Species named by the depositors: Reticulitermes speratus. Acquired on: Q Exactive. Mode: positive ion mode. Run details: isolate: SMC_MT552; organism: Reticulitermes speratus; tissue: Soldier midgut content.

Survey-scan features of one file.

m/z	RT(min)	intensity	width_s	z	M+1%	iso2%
848.2718	35.78	5.4e4	8	-	-	-
675.5783	35.78	3.6e4	8	-	-	-
377.0185	35.78	2.3e4	56	-	-	-
856.5423	35.78	2.2e4	12	-	-	-
658.5407	35.82	1.2e5	12	1	48	-
779.6036	35.82	1.1e5	14	1	42	-
777.6107	35.82	9.3e4	17	-	-	-
1084.7373	35.82	4.6e4	8	-	-	-
733.5873	35.82	3.2e4	10	-	-	-
663.4973	35.82	2.2e4	8	-	-	-
795.5779	35.85	7.4e4	17	-	-	-
720.5899	35.85	4.8e4	16	-	-	-
872.5426	35.85	3.1e4	64	-	-	-
864.5700	35.85	3.0e4	14	-	-	-
834.2401	35.85	3.0e4	36	-	-	-
343.1644	35.85	2.8e4	122	-	-	-
222.1700	35.85	2.8e4	95	-	-	-
709.5621	35.85	2.6e4	33	-	-	-
614.1810	35.85	2.5e4	58	-	-	-
237.1638	35.85	2.2e4	38	-	-	-
770.5113	35.88	1.2e5	16	-	-	-
792.4912	35.88	4.7e4	14	-	-	-
560.4712	35.88	4.2e4	8	-	-	-
571.2794	35.88	3.7e4	25	-	-	-
776.5180	35.88	2.9e4	10	-	-	-
714.5441	35.91	9.9e4	12	1	39	-
596.5256	35.91	7.7e4	18	1	42	-
617.4549	35.91	6.8e4	12	1	44	-
717.5907	35.91	6.7e4	38	-	-	-
792.5510	35.91	5.0e4	10	-	-	-
465.3343	35.91	4.3e4	110	-	-	-
808.5254	35.91	3.2e4	8	-	-	-
535.4130	35.91	2.6e4	12	-	-	-
237.1120	35.91	2.5e4	66	-	-	-
335.2218	35.91	2.1e4	80	-	-	-
686.5572	35.95	8.8e4	18	1	33	-
707.4863	35.95	7.9e4	16	1	38	-
691.5120	35.95	4.4e4	10	-	-	-
653.4156	35.95	2.9e4	20	-	-	-
601.4817	35.95	2.5e4	32	-	-	-
281.2474	35.95	2.2e4	45	-	-	-
620.5016	36.02	6.9e4	10	1	42	-
604.5273	36.02	5.9e4	12	1	43	-
818.6347	36.02	4.2e4	12	-	-	-
606.5826	36.02	3.8e4	8	-	-	-
258.8994	36.02	3.0e4	76	-	-	-
378.9778	36.02	2.6e4	18	-	-	-
266.9379	36.02	2.5e4	63	-	-	-
823.5939	36.02	2.4e4	12	-	-	-
747.6390	36.05	5.7e4	14	1	50	-
564.5354	36.05	4.8e4	14	-	-	-
822.5991	36.05	2.7e4	35	-	-	-
648.5334	36.05	2.6e4	10	-	-	-
768.5883	36.08	2.6e4	16	-	-	-
273.0621	36.08	2.3e4	36	-	-	-
366.8662	36.11	3.6e4	14	-	-	-
372.8832	36.11	2.6e4	84	-	-	-
227.2006	36.11	2.4e4	52	-	-	-
602.4911	36.14	9.5e4	20	1	38	-
586.5174	36.14	8.6e4	8	-	-	-
311.9302	36.14	6.1e4	96	-	-	-
579.4393	36.14	5.4e4	14	1	56	-
242.9254	36.14	4.5e4	72	-	-	-
330.9661	36.14	3.5e4	72	-	-	-
342.9624	36.14	3.0e4	70	-	-	-
563.4649	36.14	2.4e4	12	-	-	-
388.3421	36.14	2.2e4	69	-	-	-
720.5541	36.14	2.1e4	20	-	-	-
716.5582	36.18	4.9e4	14	1	35	-
554.5511	36.18	2.8e4	18	-	-	-
951.6469	36.18	2.6e4	8	-	-	-
930.7199	36.21	6.0e4	12	1	70	-
558.5093	36.21	4.6e4	12	-	-	-
502.4835	36.21	3.7e4	12	-	-	-
1146.3288	36.21	2.9e4	8	1	111	-
470.4935	36.21	2.6e4	8	-	-	-
684.5780	36.25	3.0e4	40	-	-	-
808.4690	36.25	2.9e4	12	-	-	-
782.5687	36.25	2.6e4	20	-	-	-
622.5410	36.25	2.3e4	8	-	-	-
449.3990	36.28	8.3e4	10	-	-	-
792.4926	36.28	7.1e4	14	1	47	-
776.5182	36.28	5.0e4	12	1	57	-
816.5072	36.28	3.5e4	12	-	-	-
794.6062	36.28	3.3e4	20	-	-	-
441.2976	36.28	2.7e4	61	-	-	-
838.4882	36.28	2.4e4	10	-	-	-
597.5287	36.28	2.4e4	16	-	-	-
699.5806	36.32	1.2e5	18	1	49	-
721.5619	36.32	4.0e4	18	-	-	-
762.4817	36.32	3.6e4	12	-	-	-
431.2383	36.32	3.0e4	97	-	-	-
746.5081	36.32	2.9e4	16	-	-	-
740.4989	36.35	1.0e5	18	1	44	-
335.0327	36.35	3.9e4	51	-	-	-
804.5756	36.35	2.7e4	49	-	-	-
294.8671	36.35	2.6e4	54	-	-	-
254.8810	36.35	2.3e4	43	-	-	-
310.9773	36.35	2.3e4	38	-	-	-
770.6061	36.38	4.7e4	21	1	50	-
